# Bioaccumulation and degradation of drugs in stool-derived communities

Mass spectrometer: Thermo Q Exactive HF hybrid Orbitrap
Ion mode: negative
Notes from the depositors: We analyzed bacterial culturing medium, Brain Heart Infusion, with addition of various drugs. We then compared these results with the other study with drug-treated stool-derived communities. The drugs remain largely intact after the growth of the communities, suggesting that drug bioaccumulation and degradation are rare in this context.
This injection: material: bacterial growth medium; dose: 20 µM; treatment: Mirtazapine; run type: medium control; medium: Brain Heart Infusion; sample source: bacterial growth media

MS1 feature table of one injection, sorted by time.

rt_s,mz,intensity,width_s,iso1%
154,483.022,3.8e5,2,-
154,201.051,3.7e5,3,-
154,272.162,3.6e5,3,-
154,85.029,3.3e5,3,-
154,305.018,3.3e5,2,-
154,223.083,3.1e5,5,-
154,569.258,2.7e5,2,-
154,95.013,2.3e5,5,-
154,270.146,1.6e5,3,-
154,184.072,1.5e5,2,-
154,287.034,1.3e5,5,-
155,299.098,1.1e6,2,-
155,124.007,9.3e5,3,-
155,131.034,8.2e5,4,-
155,381.188,7.6e5,2,-
155,347.047,7.3e5,3,-
155,185.056,7.2e5,3,-
155,415.035,7.1e5,2,-
155,356.147,7.0e5,3,-
155,499.205,5.5e5,2,-
155,602.284,5.2e5,3,38
155,399.144,4.4e5,2,-
155,416.131,2.4e5,3,-
155,165.040,2.1e5,2,-
155,167.020,1.7e5,2,-
155,349.125,1.6e5,3,-
155,94.994,1.5e5,5,-
155,338.110,1.3e6,2,-
155,77.024,1.2e6,2,-
155,284.162,1.1e6,3,-
155,77.026,1.1e6,2,-
155,411.199,9.5e5,2,-
155,170.045,7.7e5,2,-
155,129.032,7.2e5,3,-
155,173.056,5.6e5,3,-
155,329.109,5.1e5,2,-
155,242.078,4.4e5,3,-
155,432.162,4.2e5,2,-
155,369.214,3.9e5,3,-
155,341.183,3.4e5,6,-
155,218.067,3.4e5,3,-
155,350.109,3.1e5,2,-
155,357.214,2.5e5,2,-
155,421.183,2.0e5,2,-
155,200.056,2.0e5,2,-
155,262.093,2.0e5,3,-
155,314.172,1.7e5,6,-
155,366.166,1.7e5,3,-
155,385.210,1.5e6,2,23
155,293.115,1.2e6,2,-
155,332.183,9.8e5,2,-
155,346.162,9.7e5,2,-
155,279.099,9.5e5,2,-
155,188.056,9.0e5,2,-
155,144.030,8.7e5,2,-
155,216.051,7.9e5,2,-
155,132.029,6.7e5,3,-
155,371.267,5.6e5,2,-
155,193.071,4.7e5,2,-
155,242.052,4.2e5,2,-
155,202.108,4.2e5,4,-
155,429.156,4.2e5,2,-
155,114.055,4.0e5,3,-
155,264.110,3.8e5,3,-
155,352.151,3.6e5,2,-
155,284.045,3.1e5,2,-
155,126.019,3.0e5,2,-
155,327.131,2.9e5,3,-
155,415.220,2.7e5,4,-
155,400.221,2.5e5,5,-
155,207.051,2.5e5,4,-
155,90.027,2.2e5,5,-
155,72.992,2.1e5,4,-
155,144.066,2.0e5,5,-
155,191.056,1.9e5,3,-
155,429.235,1.7e5,3,-
155,99.008,1.3e5,6,-
155,100.915,1.3e5,7,-
156,205.065,1.3e6,2,-
156,187.941,1.3e6,2,-
156,354.131,1.3e6,2,-
156,205.035,1.0e6,2,-
156,275.089,1.0e6,2,-
156,115.003,9.7e5,2,-
156,583.310,9.2e5,3,-
156,68.995,8.3e5,5,-
156,218.013,7.1e5,2,-
156,470.190,5.9e5,2,-
156,246.062,4.6e5,1,-
156,439.220,4.4e5,2,-
156,225.007,4.1e5,2,-
156,343.199,3.9e5,2,-
156,117.928,3.7e5,3,-
156,393.188,3.5e5,4,-
156,317.099,3.2e5,2,-
156,176.056,3.2e5,3,-
156,445.231,3.0e5,3,-
156,142.050,2.3e5,4,-
156,413.205,2.2e5,5,-
156,233.930,2.0e5,2,-
156,427.220,1.8e5,2,-
156,225.001,1.7e5,4,-
156,540.232,1.6e5,2,-
156,353.157,1.4e6,2,-
156,666.348,1.2e6,3,36
156,228.063,7.2e5,2,-
156,292.131,6.4e5,2,-
156,132.066,5.0e5,2,-
156,335.146,3.9e5,2,-
156,229.937,3.4e5,2,-
156,359.056,2.0e5,3,-
156,376.155,1.6e5,2,-
156,300.157,1.6e5,2,-
157,447.192,1.2e6,3,23
157,302.172,1.1e6,4,19
157,640.332,9.2e5,2,56
157,774.333,6.1e5,2,-
157,435.201,6.1e5,2,-
157,704.310,4.9e5,3,-
157,204.051,4.3e5,5,-
157,241.081,3.8e5,2,-
157,129.102,3.5e5,3,-
157,333.973,2.4e5,2,-
157,371.194,2.1e5,4,-
157,220.083,2.1e5,4,-
157,576.235,8.3e5,2,25
157,286.105,4.3e5,2,-
157,104.034,3.8e5,2,-
157,159.040,3.5e5,2,-
157,473.153,2.7e5,2,-
157,147.040,2.2e5,2,-
157,487.241,1.6e5,3,-
158,87.008,1.3e6,2,-
158,431.142,9.7e5,2,-
158,351.105,7.7e5,2,-
158,185.056,6.7e5,2,-
158,475.205,6.0e5,2,-
158,329.060,5.2e5,2,-
158,261.073,4.8e5,2,-
158,407.167,3.4e5,3,-
158,283.055,2.9e5,2,-
158,373.123,2.8e5,2,-
158,233.078,2.6e5,2,-
158,314.993,2.4e5,2,-
158,327.118,2.3e5,3,-
158,153.066,2.1e5,2,-
158,399.273,2.0e5,3,-
158,60.765,1.7e5,2,-
158,188.092,1.0e6,5,-
158,433.194,4.7e5,2,-
158,64.783,3.3e5,3,-
158,245.078,3.2e5,4,-
158,64.782,2.8e5,3,-
158,274.131,1.9e5,2,-
158,376.136,1.8e5,2,-
158,275.071,6.8e5,2,-
158,854.428,5.0e5,2,53
158,277.123,3.4e5,2,-
158,576.271,3.1e5,2,-
158,406.183,2.7e5,4,-
158,289.937,1.9e5,11,-
158,364.199,1.8e5,2,-
158,92.006,1.6e5,2,-
158,217.016,1.5e5,2,-
159,331.113,6.5e5,3,-
159,435.247,5.1e5,2,-
159,242.126,3.9e5,2,-
159,327.168,1.7e5,3,-
159,474.221,1.6e5,2,-
159,331.171,4.5e5,3,-
159,217.060,2.6e5,5,-
159,439.194,2.2e5,2,-
159,128.071,1.4e5,2,-
160,235.076,1.3e6,3,-
160,156.066,1.0e6,2,-
160,315.094,8.7e5,3,-
160,436.157,6.7e5,2,-
160,395.131,5.4e5,3,-
160,355.199,5.0e5,3,-
160,171.040,4.2e5,2,-
160,191.973,3.8e5,4,-
160,353.049,3.6e5,2,-
160,545.237,2.9e5,2,-
160,219.051,2.6e5,3,-
160,202.072,2.3e5,2,-
160,217.083,2.2e5,3,-
160,468.220,1.9e5,2,-
160,316.115,1.2e6,2,-
160,229.047,1.2e6,2,-
160,278.981,1.1e6,2,-
160,227.104,9.7e5,3,-
160,281.114,9.7e5,4,-
160,438.210,9.4e5,2,-
160,348.124,9.3e5,2,-
160,330.077,8.8e5,2,-
160,387.060,8.5e5,2,-
160,329.183,8.4e5,3,-
160,129.019,8.4e5,9,-
160,265.094,7.3e5,2,-
160,332.183,6.0e5,2,-
